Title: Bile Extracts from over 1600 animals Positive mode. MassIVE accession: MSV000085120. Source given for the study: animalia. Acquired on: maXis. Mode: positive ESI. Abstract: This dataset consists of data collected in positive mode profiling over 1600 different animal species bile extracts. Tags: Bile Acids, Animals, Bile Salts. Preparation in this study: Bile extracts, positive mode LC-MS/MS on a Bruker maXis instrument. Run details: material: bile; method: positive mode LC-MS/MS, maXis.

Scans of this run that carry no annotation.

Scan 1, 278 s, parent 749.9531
201.1629 <2>
208.0652 <3>
339.2647 <3>
464.2809 <100>
465.2845 <30>
466.2814 <9>
482.2921 <12>
483.2915 <3>
500.3047 <2>

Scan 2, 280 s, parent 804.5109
201.1657 <3>
204.0875 <10>
205.0854 <2>
208.0559 <3>
316.1617 <2>
339.2674 <2>
464.1632 <4>
464.2808 <100>
465.2827 <33>
466.2871 <8>
467.2895 <3>
480.2748 <7>
482.2904 <18>
483.2835 <4>
483.3029 <4>
498.2804 <7>
499.2913 <2>
500.3047 <3>
501.2875 <2>
522.2854 <2>

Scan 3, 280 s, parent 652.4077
126.0235 <3>
126.0546 <12>
138.0552 <19>
144.0642 <4>
149.1332 <4>
168.0643 <11>
186.0753 <27>
201.1655 <7>
204.0861 <91>
205.0896 <8>
206.0836 <3>
208.0694 <4>
215.1809 <4>
222.1013 <3>
339.2645 <8>
464.2820 <100>
465.2809 <26>
466.2900 <9>
473.3205 <3>
475.3318 <12>
476.3409 <4>
482.2809 <5>

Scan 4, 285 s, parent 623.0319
125.9921 <4>
257.2246 <6>
289.9420 <5>
290.9264 <4>
291.9365 <6>
331.9522 <10>
351.9581 <8>
353.9564 <4>
373.9613 <4>
393.9698 <21>
413.9760 <11>
415.9711 <12>
455.9874 <18>
457.9841 <6>
475.9933 <22>
477.9873 <36>
478.9901 <4>
540.0056 <100>
541.0087 <11>
558.0164 <32>
559.0226 <4>
623.0309 <99>

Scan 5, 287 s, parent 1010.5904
204.0875 <3>
464.2805 <100>
465.2835 <30>
466.2819 <10>
480.2801 <2>
482.2930 <42>
483.2916 <12>
484.2922 <5>
498.2919 <2>
500.1832 <2>
500.3017 <61>
501.3043 <18>
502.3048 <5>
522.2836 <12>
523.2909 <4>
999.6033 <2>

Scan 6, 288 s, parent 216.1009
105.0364 <4>
105.0713 <4>
119.0231 <4>
128.0457 <35>
129.0505 <4>
133.1055 <5>
146.0611 <100>
147.0597 <17>
170.0955 <4>
174.0542 <16>
181.0475 <4>
183.0377 <3>

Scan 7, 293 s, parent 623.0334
125.9910 <5>
126.0548 <5>
138.0553 <6>
204.0867 <8>
269.9379 <5>
289.9420 <11>
331.9542 <12>
351.9606 <9>
373.9652 <5>
393.9695 <24>
413.9753 <11>
415.9743 <16>
455.9885 <17>
457.9830 <7>
475.9947 <24>
477.9908 <40>
478.9849 <5>
540.0067 <97>
541.0095 <12>
558.0181 <35>
559.0227 <7>
623.0319 <100>

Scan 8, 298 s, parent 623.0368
126.0542 <5>
138.0571 <6>
186.0766 <4>
204.0854 <11>
245.9364 <4>
289.9442 <8>
331.9494 <14>
351.9590 <8>
353.9553 <5>
393.9710 <20>
413.9740 <12>
415.9749 <16>
416.9603 <4>
455.9858 <18>
457.9829 <7>
475.9909 <25>
477.9886 <41>
478.9792 <5>
540.0074 <100>
540.9973 <10>
558.0153 <29>
623.0317 <93>

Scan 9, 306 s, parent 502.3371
107.0882 <11>
126.0241 <19>
126.0556 <100>
127.0546 <11>
133.1026 <10>
138.0549 <96>
139.0584 <19>
144.0657 <50>
147.1183 <10>
168.0665 <35>
186.0797 <34>
199.1472 <14>
201.1637 <18>
204.0858 <69>
205.0892 <10>
208.0598 <16>
211.1464 <10>
215.1758 <18>
321.2576 <19>
339.2688 <13>
464.2769 <20>
465.2803 <21>

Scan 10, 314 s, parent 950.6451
126.0215 <3>
323.2731 <2>
341.2816 <6>
413.3031 <36>
414.3068 <11>
431.3134 <42>
432.3172 <12>
433.3211 <2>
449.3246 <2>
466.2962 <100>
467.3005 <29>
468.2984 <8>
484.3612 <46>
485.3649 <13>
486.3664 <2>
489.3179 <2>

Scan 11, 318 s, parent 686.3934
126.0516 <26>
137.0421 <5>
138.0548 <100>
139.0534 <6>
144.0610 <18>
145.0632 <6>
147.1199 <8>
168.0643 <61>
169.0706 <5>
184.0689 <8>
186.0773 <60>
187.0767 <7>
190.9468 <6>
204.0858 <79>
205.0891 <10>
293.2021 <5>
299.2336 <7>
335.2086 <5>
375.2126 <6>
466.2820 <5>
489.2720 <6>
597.2539 <5>

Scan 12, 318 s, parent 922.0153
148.0115 <2>
184.0780 <8>
186.0666 <3>
199.0957 <2>
204.0862 <5>
281.2228 <3>
302.1241 <2>
318.2906 <3>
342.2903 <3>
363.2119 <2>
420.2404 <2>
466.3009 <16>
467.3007 <8>
468.3061 <4>
488.2748 <4>
506.2890 <5>
528.2274 <3>
528.2685 <6>
529.2955 <3>
677.9423 <3>
790.0063 <5>
922.0115 <100>
